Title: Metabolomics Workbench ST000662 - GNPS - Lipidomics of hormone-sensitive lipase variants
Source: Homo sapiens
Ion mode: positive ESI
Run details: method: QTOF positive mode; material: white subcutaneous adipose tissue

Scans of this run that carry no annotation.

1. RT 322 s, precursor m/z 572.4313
572.4298 999
570.6127 14
555.4211 8
554.4191 126
537.4505 7
536.4063 26
531.3643 7
508.4115 9
508.3830 14
490.3328 7
480.3711 9
452.3723 6
447.3838 65
430.3735 10
429.3714 370
428.2816 6
416.3530 26
410.2692 8
401.3367 9
396.2498 6
368.2183 8
361.3570 6
330.1718 6
302.1395 9
290.1409 10
285.2428 9
276.1241 7
258.1177 6
244.0993 6
224.1236 9
219.1391 6
205.1218 12
195.0356 9
165.0907 79
163.1121 7
135.0805 6

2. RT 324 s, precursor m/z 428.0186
411.3811 151
411.3688 50
411.1678 50
400.3684 212
346.2800 69
317.2454 66
316.2549 66
275.2019 62
217.1329 55
217.0249 55
211.1175 54
206.1203 54
205.1211 263
203.1020 80
191.1064 198
190.1561 34
187.1086 34
186.1203 76
185.1180 340
177.0896 50
176.0807 33
166.0910 181
165.0907 999
164.0828 184
163.1107 45
149.0985 144
139.1093 59
137.0972 146
123.1213 41
122.1068 69
121.1027 41
93.0715 36
81.0721 45
69.0785 31
69.0732 47
59.0631 38

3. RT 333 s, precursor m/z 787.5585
602.5222 999
601.5186 112
184.0734 26

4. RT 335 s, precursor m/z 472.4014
472.3962 941
455.4080 144
455.3025 22
455.2636 37
454.3849 45
437.3999 130
437.3141 15
431.3463 29
414.7352 21
414.3505 999
412.2182 28
412.0321 35
390.9725 12
371.2274 13
305.2470 24
278.1645 23
262.2508 75
247.1280 11
208.1048 27
207.1001 27
195.0347 29
191.1093 50
175.0081 42
165.0915 68
151.0751 101
150.0678 57
129.0530 25
111.0436 12
101.0606 14
59.0719 38
59.0634 103

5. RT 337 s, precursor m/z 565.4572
565.4573 867
547.4477 25
505.4334 60
489.3933 999
487.8668 11
487.4252 28
447.3768 12
429.3704 352
428.3602 10
411.3623 18
401.3720 12
373.3112 17
372.0577 25
371.0547 112
353.0495 13
345.2780 15
331.2640 11
329.0071 10
310.9959 10
303.2335 11
289.2149 13
195.0370 43
191.1422 19
177.0904 51
165.0906 15
59.0644 615

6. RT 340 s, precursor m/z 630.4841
630.4817 999
505.4186 115
429.3795 28
399.2693 41
199.1675 19
59.0816 55
59.0632 131

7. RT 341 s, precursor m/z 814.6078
814.6077 213
756.5538 999
629.5364 18
184.0736 170

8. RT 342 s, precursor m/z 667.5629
667.5624 999
650.5349 9
650.5115 5
649.3032 5
614.5918 8
543.4929 29
542.4874 10
369.3501 6
368.2522 6
59.0647 101

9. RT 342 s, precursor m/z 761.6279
761.6254 171
703.5746 999
685.5643 12
576.5070 10
184.0739 332

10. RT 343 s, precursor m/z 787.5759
735.5549 14
729.5737 16
668.4597 12
602.5229 999
601.5188 119
600.6218 10
493.3906 12
385.3440 12
184.0731 146

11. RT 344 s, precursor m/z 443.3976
443.3934 923
426.3653 60
425.3784 74
425.3517 89
413.7946 101
413.2568 44
404.7881 29
401.3469 211
397.3429 14
385.3482 404
369.3122 42
362.2546 41
261.1843 23
199.1559 20
193.0825 30
189.0890 30
179.1086 68
173.0951 19
167.0698 51
165.0940 83
161.1327 18
159.1172 41
151.1510 27
147.1133 26
145.1072 17
143.0921 35
139.0732 13
135.1269 17
131.0867 25
123.1178 16
123.0824 31
121.1027 24
119.0868 39
109.0677 96
97.1041 14
59.0643 999

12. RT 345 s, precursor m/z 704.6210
702.3471 91
686.5668 169
627.4947 14
503.5010 16
185.0756 448
184.9688 27
184.8562 75
184.0737 999
166.0629 17
125.0008 99
104.1087 14
86.0989 37
60.0845 10

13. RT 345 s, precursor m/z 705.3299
703.3416 48
687.5695 82
186.0781 273
185.0766 539
184.0738 999
125.0009 46
86.0989 18

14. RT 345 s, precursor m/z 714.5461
704.5637 12
703.5750 77
666.4853 37
573.4864 999
542.4894 20
520.5059 11
237.2195 11
184.0734 291

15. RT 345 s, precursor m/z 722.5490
722.5485 999
720.2294 5
693.5111 27
693.0099 76
682.4499 23
682.4243 6
664.4384 7
657.4247 6
652.4331 10
638.4181 11
631.0163 6
573.4871 11
521.5084 17
520.5079 90
503.4990 19
502.4987 87
463.3000 5
462.7982 28
346.0136 10
280.2637 20
264.2697 11
184.0732 15
86.0976 5

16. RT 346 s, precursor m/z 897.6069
897.6011 201
703.5734 999
184.0732 256

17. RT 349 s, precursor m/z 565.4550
565.4593 999
550.4085 13
548.4081 53
547.5034 27
529.4968 13
505.4476 56
489.4326 76
489.3931 516
487.4139 25
468.3132 18
468.2798 58
429.4136 18
429.3692 214
373.2988 38
372.0570 78
371.0548 348
353.0421 27
345.2849 21
341.3042 115
329.0096 59
290.1858 14
263.1933 14
201.1632 12
195.0363 103
181.0849 11
177.0898 19
165.0928 13
155.0145 17
137.0959 10
133.0686 13
120.9948 20
116.9674 12
59.0904 8
59.0861 10
59.0645 290
58.8871 9

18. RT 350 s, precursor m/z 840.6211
840.6176 272
782.5692 999
184.0738 155

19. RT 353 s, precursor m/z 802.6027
800.0539 13
784.5837 12
764.5566 10
744.5532 999
743.4507 73
742.5386 17
717.4821 18
706.5324 12
623.5045 27
619.4668 33
617.5428 17
603.5332 106
601.5195 13
218.0166 10
184.0738 294

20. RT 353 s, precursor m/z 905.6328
888.5682 205
628.5383 999
627.5345 179
342.3094 30
341.3058 34

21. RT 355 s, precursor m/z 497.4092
497.4089 999
477.2334 12
429.3683 88
205.1218 7
179.1054 15
177.0882 9
165.0914 442
137.0934 8
69.0475 156
59.0841 6

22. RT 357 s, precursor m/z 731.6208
729.2852 11
729.2603 14
713.5826 22
186.0779 80
185.0767 204
184.0736 999
125.0012 30
86.0981 11

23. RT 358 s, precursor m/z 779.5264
779.5339 999
777.0447 12
761.5750 7
756.5125 8
755.5460 24
754.5323 60
749.5284 19
744.6105 39
744.5692 10
740.4731 14
739.4608 152
736.4332 17
733.5608 19
732.5538 114
726.5476 15
721.5534 47
720.4588 43
675.2202 11
638.5328 7
612.2363 16
604.5433 11
603.5316 88
596.4745 33
594.5411 8
591.4958 14
577.5146 23
574.4948 12
549.4839 16
523.3637 19
483.3698 10
476.3112 9
473.3434 11
459.2171 18
457.2083 9
185.0759 7
184.0731 78

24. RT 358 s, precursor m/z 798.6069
798.6131 299
796.0695 11
781.6147 14
781.0798 11
766.5661 16
763.6067 40
740.5575 999
738.2546 10
732.5655 11
613.5133 10
605.0751 28
603.5349 359
599.5011 39
593.5120 17
587.0698 10
587.0477 17
553.3957 15
536.3339 18
467.3820 12
411.0465 58
337.2743 12
217.0174 25
184.0732 173

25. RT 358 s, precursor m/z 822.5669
805.6180 52
787.6071 93
769.5932 11
764.5594 999
754.5303 20
628.9948 17
627.5367 112
623.5043 12
617.5118 17
589.4769 16
531.3694 38
523.3611 36
509.3823 15
505.3512 19
493.3889 49
449.2914 13
341.3051 13
277.2168 10
184.0734 292

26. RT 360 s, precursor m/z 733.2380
731.2314 101
497.3423 18
185.0759 375
184.0732 999
125.0001 49
86.0984 20

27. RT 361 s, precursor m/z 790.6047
732.5540 999
730.2316 11
649.5195 12
605.5412 200
604.5367 43
603.5328 29
369.3515 21
184.0734 220

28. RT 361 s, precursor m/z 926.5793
926.5826 290
732.5529 999
184.0728 116

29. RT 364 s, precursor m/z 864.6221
864.6338 391
847.6198 10
806.5681 999
804.5501 24
782.5574 15
679.5657 63
540.5376 61
526.3301 18
522.5255 28
478.3287 11
184.0735 111

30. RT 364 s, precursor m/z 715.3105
713.2976 95
574.4899 999
574.4471 14
573.4867 189
479.3256 13
432.2595 18
429.3763 37
307.2726 16
237.2205 14
185.0761 40
184.0736 201
97.1026 22

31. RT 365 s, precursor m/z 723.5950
721.1782 31
705.4988 124
664.5250 681
599.5088 80
582.4941 477
581.4907 50
540.5331 352
510.5179 66
485.2874 85
436.2913 44
429.3741 43
418.2723 55
364.2608 27
363.2488 411
363.1225 27
362.2771 999
362.2467 544
361.2743 846
360.2659 30
359.2608 44
330.2773 25
269.2256 60
265.2710 44
264.2704 70
213.1627 27
204.1830 39
203.1798 67
199.1440 25
187.0851 44
186.0787 128
185.0774 145
184.0733 395
175.1509 26
159.1151 29
129.0589 40
119.0865 25

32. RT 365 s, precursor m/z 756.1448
754.5335 36
741.5775 24
732.5456 24
726.5333 24
697.4741 163
615.5204 44
573.4846 61
572.4695 32
185.0758 75
184.0730 999

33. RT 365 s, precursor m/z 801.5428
801.5453 999
799.0579 21
799.0460 12
783.6080 8
782.5619 16
781.5796 8
781.5402 8
766.5952 20
743.5745 134
688.2642 31
680.4962 15
673.9325 34
673.4316 41
629.5609 18
629.5459 24
616.5444 40
603.5185 22
599.5020 63
545.3040 14
526.3326 112
505.3810 13
503.2877 10
502.2938 13
479.3434 26
478.3586 6
478.3282 91
463.3369 31
390.3043 6
313.2745 16
185.0773 11
184.0725 112
71.0785 11

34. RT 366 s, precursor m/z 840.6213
840.6218 165
782.5693 999
655.5585 14
184.0738 145

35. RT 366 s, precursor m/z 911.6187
911.6268 269
893.6561 20
783.5704 20
780.5467 19
717.5906 999
715.3238 24
699.5754 14
184.0732 243

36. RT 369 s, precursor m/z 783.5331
781.0903 117
600.5035 13
497.3445 19
496.3405 15
185.0766 353
184.0739 999
125.0008 62
86.0987 23

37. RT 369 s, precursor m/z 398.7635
398.7623 151
378.2712 19
337.2025 44
320.1968 84
319.1938 999
318.1950 10
318.1783 12
313.2069 11
295.1926 78
181.0273 17
163.0163 42
162.9484 24
125.0005 40
86.0978 31

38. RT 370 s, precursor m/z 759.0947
757.1640 84
756.1595 17
497.3430 17
496.3384 21
185.0756 247
184.0733 999
166.0625 14
125.0005 76
86.0984 36

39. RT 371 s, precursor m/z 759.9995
758.1610 19
757.1619 32
497.3426 11
186.0774 46
185.0761 284
184.0732 999
125.0006 60
86.0984 29

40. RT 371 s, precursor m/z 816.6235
816.6192 183
758.5680 999
756.1688 12
631.5550 37
184.0736 154
